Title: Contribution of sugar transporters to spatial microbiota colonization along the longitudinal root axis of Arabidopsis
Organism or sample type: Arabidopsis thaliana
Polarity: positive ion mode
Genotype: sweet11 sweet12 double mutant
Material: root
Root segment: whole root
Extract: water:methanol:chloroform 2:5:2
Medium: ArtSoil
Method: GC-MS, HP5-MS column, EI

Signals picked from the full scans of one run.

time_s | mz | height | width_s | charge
307 | 163.0 | 5.1e3 | 3 | -
307 | 160.0 | 3.8e3 | 1 | -
307 | 144.0 | 2.3e3 | 2 | -
307 | 161.0 | 1.7e3 | 2 | -
308 | 89.0 | 8.6e3 | 2 | -
308 | 119.0 | 7.4e3 | 2 | -
308 | 102.0 | 5.7e3 | 2 | -
308 | 116.0 | 4.0e3 | 2 | -
308 | 117.0 | 1.2e4 | 2 | -
308 | 103.0 | 1.1e4 | 2 | -
308 | 87.0 | 7.1e3 | 2 | -
308 | 68.1 | 2.9e3 | 2 | -
308 | 121.9 | 2.3e3 | 1 | -
308 | 165.0 | 1.7e3 | 2 | -
308 | 115.0 | 1.3e4 | 1 | -
308 | 121.0 | 1.3e4 | 1 | -
308 | 91.0 | 1.2e4 | 2 | -
308 | 136.0 | 9.9e3 | 2 | -
308 | 96.5 | 8.5e3 | 1 | -
308 | 139.0 | 7.5e3 | 1 | -
308 | 71.0 | 6.6e3 | 2 | -
308 | 61.0 | 6.2e3 | 2 | -
308 | 109.0 | 6.0e3 | 1 | -
308 | 105.0 | 5.8e3 | 2 | -
308 | 123.0 | 5.5e3 | 1 | -
308 | 159.0 | 3.6e3 | 1 | -
308 | 104.0 | 3.4e3 | 2 | -
308 | 113.0 | 3.3e3 | 2 | -
308 | 120.0 | 3.2e3 | 2 | -
308 | 164.0 | 2.9e3 | 1 | -
308 | 124.9 | 2.2e3 | 1 | -
308 | 157.9 | 2.1e3 | 1 | -
308 | 81.9 | 1.8e3 | 2 | -
308 | 100.0 | 1.2e4 | 2 | -
308 | 99.0 | 6.8e3 | 1 | -
308 | 141.0 | 6.7e3 | 1 | -
308 | 85.0 | 3.3e3 | 2 | -
308 | 129.1 | 2.5e3 | 4 | -
308 | 114.0 | 2.2e3 | 2 | -
309 | 237.1 | 4.2e3 | 1 | 1
